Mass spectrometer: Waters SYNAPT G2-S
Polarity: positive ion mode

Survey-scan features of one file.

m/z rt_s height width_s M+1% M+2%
300.124 316 7.0e2 24 - -
167.917 316 6.7e2 49 - -
545.313 316 5.3e2 20 - -
101.940 316 4.0e2 72 - -
575.285 316 3.8e2 28 - -
287.099 316 3.0e2 33 - -
130.008 316 2.5e2 31 - -
226.158 316 2.3e2 31 - -
223.094 319 2.5e3 20 - -
567.295 319 2.4e3 28 74 -
268.910 319 1.5e3 51 - -
239.059 319 1.5e3 23 - -
218.928 319 9.3e2 76 - -
245.076 319 8.9e2 15 - -
245.894 319 8.3e2 28 - -
250.899 319 6.8e2 28 - -
556.304 319 5.1e2 28 - -
279.155 319 4.5e2 20 - -
193.916 319 3.7e2 36 - -
184.884 319 3.7e2 51 - -
124.088 319 3.1e2 40 - -
179.917 319 3.0e2 56 - -
174.127 319 2.4e2 33 - -
239.162 319 2.1e2 28 - -
407.130 322 1.9e3 23 - -
179.065 322 7.6e2 31 - -
124.956 322 4.4e2 72 - -
103.955 322 3.6e2 56 - -
359.113 322 2.8e2 20 - -
317.137 327 2.7e3 45 - -
271.132 327 1.6e3 16 - -
229.122 327 1.6e3 16 - -
123.080 327 1.4e3 16 - -
263.106 327 9.1e2 20 - -
331.061 327 9.1e2 16 - -
331.207 327 8.5e2 28 - -
473.197 327 7.2e2 12 - -
283.129 327 5.2e2 23 - -
431.188 327 3.9e2 40 - -
405.170 327 3.1e2 40 - -
111.969 327 2.1e2 28 - -
210.054 331 2.6e3 33 - -
219.059 331 1.8e3 28 - -
425.141 331 1.2e3 41 - -
453.081 331 1.1e3 21 - -
359.079 331 1.1e3 21 - -
159.957 331 1.0e3 41 - -
201.956 331 5.9e2 163 - -
156.043 331 3.1e2 28 - -
505.097 331 3.0e2 25 - -
139.007 331 2.4e2 28 - -
465.174 331 2.3e2 20 - -
327.122 335 2.3e3 23 - -
253.121 335 2.3e3 21 - -
199.111 335 2.0e3 21 - -
227.107 335 1.6e3 25 - -
265.122 335 1.1e3 16 - -
309.111 335 1.1e3 28 - -
114.971 335 7.2e2 105 - -
459.098 335 6.2e2 23 - -
207.114 335 5.4e2 28 - -
135.993 335 2.8e2 48 - -
195.137 339 1.4e3 25 - -
345.187 339 1.1e3 28 - -
151.922 339 9.5e2 104 - -
130.050 344 1.8e3 25 - -
269.135 344 1.2e3 23 - -
215.125 344 6.9e2 37 - -
203.143 347 2.0e3 17 - -
221.116 347 1.7e3 41 - -
239.089 347 1.2e3 66 - -
414.267 347 7.2e2 45 - -
177.091 351 2.5e3 24 - -
486.231 351 1.8e3 25 - -
183.117 351 1.3e3 45 - -
159.028 351 1.2e3 33 - -
214.986 351 7.1e2 25 - -
154.966 351 5.2e2 48 - -
147.117 355 2.4e3 78 - -
431.184 355 2.2e3 22 - -
201.127 355 1.6e3 57 - -
236.168 355 1.5e3 41 - -
205.086 355 1.3e3 24 - -
213.127 355 1.2e3 24 - -
309.130 355 1.1e3 15 - -
169.101 355 1.1e3 36 - -
303.194 355 1.1e3 25 - -
195.116 355 7.6e2 37 - -
181.072 355 5.9e2 32 - -
203.106 359 2.5e3 32 - -
474.246 359 1.1e3 29 - -
193.121 359 9.1e2 28 - -
166.085 359 9.0e2 20 - -
273.165 359 6.1e2 41 - -
427.157 364 1.0e3 20 - -
385.145 367 2.8e3 29 - -
199.148 367 2.5e3 42 - -
121.065 367 2.3e3 20 - -
227.142 367 1.3e3 32 - -
217.122 367 1.2e3 78 - -
219.138 372 2.4e3 34 - -
161.096 372 2.3e3 20 - -
311.145 372 2.1e3 29 - -
107.086 372 1.9e3 49 - -
303.157 372 1.7e3 37 - -
109.101 372 1.3e3 74 - -
185.115 372 1.1e3 36 - -
499.212 372 9.6e2 41 - -
337.161 372 9.5e2 42 - -
560.306 372 7.1e2 20 - -
181.086 376 2.7e3 25 - -
449.176 376 2.7e3 29 - -
354.226 376 2.4e3 29 - -
159.080 376 2.2e3 20 - -
167.107 376 2.1e3 46 - -
163.112 376 1.9e3 37 - -
435.160 376 1.8e3 29 - -
261.147 376 1.7e3 53 - -
309.166 376 1.3e3 42 - -
429.169 376 1.2e3 44 - -
447.161 376 1.2e3 34 - -
185.132 376 1.2e3 65 - -
549.229 376 1.1e3 24 - -
527.245 376 1.0e3 29 - -
323.182 379 2.6e3 29 - -
301.140 379 2.0e3 53 - -
395.238 379 2.0e3 42 - -
221.153 379 1.7e3 58 - -
321.166 379 1.5e3 58 - -
137.096 379 1.5e3 78 - -
171.117 379 1.4e3 61 - -
324.181 379 1.3e3 37 - -
215.143 379 1.2e3 46 - -
259.131 379 1.2e3 45 - -
409.219 379 9.7e2 86 - -
233.078 379 9.7e2 69 - -
213.163 379 9.3e2 58 - -
325.198 379 9.2e2 41 - -
130.050 384 2.6e3 22 - -
339.177 384 1.1e3 50 - -
451.155 384 1.1e3 25 - -
180.102 384 8.5e2 57 - -
335.184 388 2.8e3 24 - -
375.177 388 2.5e3 25 - -
247.168 388 2.4e3 29 - -
305.173 388 2.3e3 37 - -
333.168 388 2.1e3 25 - -
273.184 388 1.7e3 20 - -
201.163 388 1.5e3 66 - -
314.174 388 1.5e3 32 - -
291.194 388 1.4e3 20 - -
397.182 388 1.4e3 34 - -
353.193 388 1.2e3 32 - -
249.147 388 1.2e3 49 - -
229.158 388 1.1e3 34 - -
427.191 388 1.1e3 32 - -
189.127 388 9.5e2 65 - -
433.182 388 7.8e2 62 - -
335.221 388 6.7e2 83 - -
239.163 393 1.5e3 58 - -
233.153 393 1.1e3 91 - -
551.244 393 9.6e2 20 - -
431.297 393 7.4e2 29 - -
319.226 393 7.0e2 64 - -
454.209 393 6.8e2 42 - -
144.992 393 6.5e2 97 - -
389.192 393 6.2e2 37 - -
204.072 396 2.7e3 20 - -
483.216 396 2.7e3 20 - -
553.260 396 2.3e3 25 - -
217.031 396 2.1e3 20 - -
263.162 396 2.0e3 49 - -
425.176 396 1.4e3 32 - -
249.184 396 1.4e3 34 - -
175.148 396 1.1e3 62 - -
207.174 401 2.6e3 15 - -
477.194 401 2.6e3 32 - -
301.215 401 2.1e3 33 - -
289.179 401 2.1e3 25 - -
189.164 401 2.0e3 29 - -
498.170 401 1.7e3 41 - -
317.135 401 1.7e3 37 - -
307.189 401 1.5e3 15 - -
149.133 401 1.4e3 69 - -
173.132 401 1.3e3 90 - -
463.192 401 9.6e2 50 - -
275.200 401 9.4e2 42 - -
237.184 401 9.0e2 29 - -
193.122 401 8.9e2 45 - -
428.277 405 2.3e3 25 - -
217.159 405 1.9e3 53 - -
589.296 405 1.7e3 37 - -
371.257 405 1.3e3 44 - -
333.205 405 6.3e2 54 - -
269.226 405 6.0e2 41 - -
227.180 405 5.7e2 29 - -
301.178 408 2.3e3 20 - -
495.220 408 2.2e3 12 - -
465.207 408 1.8e3 24 - -
379.209 408 1.5e3 24 - -
